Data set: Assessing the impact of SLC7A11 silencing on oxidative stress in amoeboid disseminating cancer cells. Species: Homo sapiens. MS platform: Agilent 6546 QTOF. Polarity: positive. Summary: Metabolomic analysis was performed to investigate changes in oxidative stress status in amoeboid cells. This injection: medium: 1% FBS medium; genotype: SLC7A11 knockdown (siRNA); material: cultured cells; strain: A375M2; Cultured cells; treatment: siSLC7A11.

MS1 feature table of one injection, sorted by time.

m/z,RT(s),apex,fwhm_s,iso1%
337.117,1142,6.1e3,6,-
476.323,1142,5.4e3,10,-
311.292,1143,1.3e4,5,-
226.950,1143,8.3e3,67,-
352.179,1143,5.7e3,14,-
437.211,1144,8.3e3,11,-
556.452,1144,8.2e3,8,45
315.154,1144,5.6e3,8,-
426.340,1145,8.5e3,8,33
451.189,1145,6.5e3,5,-
409.234,1146,8.6e3,5,-
313.233,1146,7.4e3,8,-
659.254,1146,5.5e3,6,-
354.407,1147,1.5e4,4,-
472.228,1147,8.0e3,5,-
382.313,1147,7.3e3,6,-
241.175,1147,7.0e3,7,-
200.200,1147,5.5e3,9,-
539.315,1148,8.5e3,6,-
321.261,1148,5.5e3,7,-
1059.562,1149,8.9e3,5,67
513.340,1149,6.9e3,21,-
421.253,1149,6.8e3,9,-
428.371,1149,6.3e3,11,-
650.433,1149,5.7e3,29,-
778.207,1149,5.6e3,7,-
351.175,1150,2.5e4,15,-
642.234,1150,1.3e4,7,31
1081.542,1150,1.2e4,5,60
509.224,1150,1.2e4,6,29
710.221,1150,8.9e3,7,35
1103.525,1150,8.2e3,5,62
255.191,1150,7.0e3,8,-
397.138,1150,5.6e3,5,-
611.242,1151,6.0e3,5,-
324.193,1151,5.9e3,6,-
618.312,1152,1.7e4,7,35
439.227,1152,1.7e4,13,27
596.331,1153,1.4e4,7,53
571.358,1154,6.7e3,54,-
592.332,1154,6.6e3,8,-
465.243,1155,9.8e3,6,41
671.300,1155,6.8e3,8,50
539.440,1155,6.2e3,10,-
1051.855,1156,1.0e4,18,-
649.318,1156,7.8e3,6,52
627.337,1156,6.4e3,6,-
320.227,1156,5.4e3,8,-
497.219,1157,9.8e3,6,49
245.152,1157,8.7e3,15,-
363.175,1157,6.8e3,6,-
409.217,1157,6.2e3,5,-
528.266,1157,6.0e3,6,-
451.227,1158,2.9e4,6,21
843.364,1158,8.6e3,8,51
569.380,1159,1.1e4,55,-
381.144,1159,9.6e3,8,-
787.600,1159,5.6e3,26,-
444.400,1159,5.4e3,4,-
185.131,1160,7.0e3,7,-
837.337,1160,6.4e3,6,67
534.449,1160,5.5e3,9,-
213.126,1161,2.7e4,6,-
273.147,1161,2.4e4,6,23
717.429,1161,1.0e4,6,52
157.100,1161,6.9e3,11,-
209.095,1162,2.3e4,5,19
243.134,1162,1.4e4,7,-
741.407,1162,9.1e3,6,-
1055.815,1162,5.5e3,6,-
509.432,1162,5.5e3,7,-
373.213,1163,1.2e4,6,-
315.154,1163,7.9e3,7,-
504.303,1165,1.6e4,17,30
343.129,1165,8.4e3,11,-
530.317,1165,6.3e3,12,44
793.315,1165,5.9e3,8,-
352.350,1165,5.6e3,8,-
199.110,1166,2.3e4,6,17
143.084,1166,2.2e4,10,-
482.321,1166,1.6e4,17,35
305.172,1166,1.3e4,13,-
227.105,1166,1.2e4,6,-
389.392,1166,1.2e4,8,-
419.201,1166,1.0e4,9,32
413.191,1166,9.2e3,7,-
128.061,1166,8.8e3,7,-
589.249,1166,8.3e3,5,-
259.131,1166,8.1e3,6,-
526.285,1166,8.0e3,23,-
231.136,1166,6.9e3,6,-
508.336,1166,6.3e3,14,35
171.116,1166,6.2e3,8,-
435.195,1167,1.1e4,4,-
521.203,1167,6.4e3,6,-
129.069,1167,5.8e3,9,-
594.313,1168,2.9e4,8,34
572.331,1168,2.5e4,8,45
406.254,1168,7.3e3,7,-
677.367,1168,7.3e3,6,44
415.281,1169,2.2e4,6,39
584.484,1169,1.4e4,5,42
415.206,1169,1.3e4,9,26
495.296,1169,1.2e4,24,-
535.239,1169,7.9e3,7,-
668.250,1169,6.2e3,6,-
564.334,1170,1.4e4,14,34
445.310,1170,7.8e3,17,-
477.204,1170,5.5e3,4,-
282.277,1171,1.2e4,36,27
270.277,1171,5.4e3,12,-
493.238,1172,2.7e4,7,28
249.183,1172,2.3e4,6,14
189.126,1172,1.1e4,6,-
269.207,1172,5.9e3,32,-
1051.855,1173,1.1e4,14,-
389.380,1173,6.9e3,13,-
562.318,1173,6.6e3,8,-
866.646,1173,5.4e3,5,75
352.244,1174,2.2e4,6,30
318.238,1175,7.7e3,6,-
537.356,1175,6.1e3,19,-
457.274,1176,9.4e3,6,-
556.272,1177,9.9e3,5,35
577.200,1177,9.3e3,5,-
315.134,1178,2.2e4,7,30
813.561,1178,1.2e4,9,69
793.315,1178,5.6e3,7,44
784.585,1178,5.5e3,36,-
203.105,1179,2.1e4,7,-
235.131,1179,2.1e4,7,-
277.178,1179,2.0e4,7,24
435.196,1179,1.9e4,6,30
471.290,1179,1.4e4,9,-
575.331,1179,1.1e4,6,-
595.239,1179,9.5e3,6,35
179.105,1179,9.0e3,8,-
322.235,1179,8.0e3,9,-
927.384,1179,6.5e3,8,-
175.110,1179,5.6e3,7,-
845.517,1180,7.9e3,6,63
575.212,1181,8.1e3,4,-
367.165,1181,6.1e3,14,-
454.290,1182,2.4e4,7,22
476.272,1182,2.0e4,8,28
460.411,1182,8.0e3,6,-
498.254,1182,7.2e3,7,50
1147.742,1182,6.7e3,11,-
773.359,1182,6.6e3,6,71
570.312,1182,6.5e3,14,-
766.531,1182,5.8e3,22,-
263.197,1182,5.4e3,22,-
571.218,1183,6.7e3,6,-
841.347,1183,6.6e3,8,39
796.535,1183,5.7e3,7,55
381.143,1184,1.5e4,7,27
801.491,1184,1.4e4,6,48
365.112,1184,7.8e3,4,-
539.213,1184,5.8e3,8,-
499.222,1185,6.4e3,5,-
558.270,1185,5.9e3,4,-
679.329,1186,1.7e4,6,37
723.294,1186,8.9e3,5,45
753.492,1186,6.2e3,8,-
701.312,1187,2.2e4,5,37
757.465,1187,2.1e4,6,40
752.512,1187,7.8e3,6,-
479.259,1188,2.8e4,5,29
458.283,1188,9.9e3,5,-
479.295,1188,6.5e3,10,-
399.235,1189,2.0e4,5,33
437.191,1189,1.7e4,5,-
416.261,1189,1.7e4,5,32
262.142,1189,6.4e3,4,-
713.439,1190,2.9e4,6,37
225.110,1190,1.5e4,5,-
467.225,1190,1.3e4,6,29
565.294,1190,9.6e3,6,30
480.303,1190,9.5e3,10,28
708.483,1190,9.2e3,6,-
709.466,1190,8.4e3,7,53
502.286,1190,8.1e3,8,30
556.399,1190,7.4e3,18,-
887.388,1190,6.1e3,9,-
1019.603,1191,2.5e4,6,60
512.282,1191,1.6e4,6,36
526.272,1191,1.4e4,6,50
955.423,1191,1.3e4,4,-
955.441,1191,5.9e3,4,-
552.302,1192,7.6e3,8,57
281.221,1192,5.7e3,5,-
565.228,1193,1.6e4,9,-
519.410,1193,1.4e4,6,-
664.458,1193,1.1e4,6,56
293.173,1193,9.8e3,6,-
665.441,1193,9.5e3,7,-
480.401,1193,7.4e3,5,-
593.289,1195,1.8e4,6,37
445.253,1196,1.4e4,6,-
620.433,1196,1.1e4,6,-
935.632,1196,1.1e4,6,-
511.190,1197,1.5e4,6,-
529.426,1197,1.3e4,4,-
691.325,1197,1.0e4,5,-
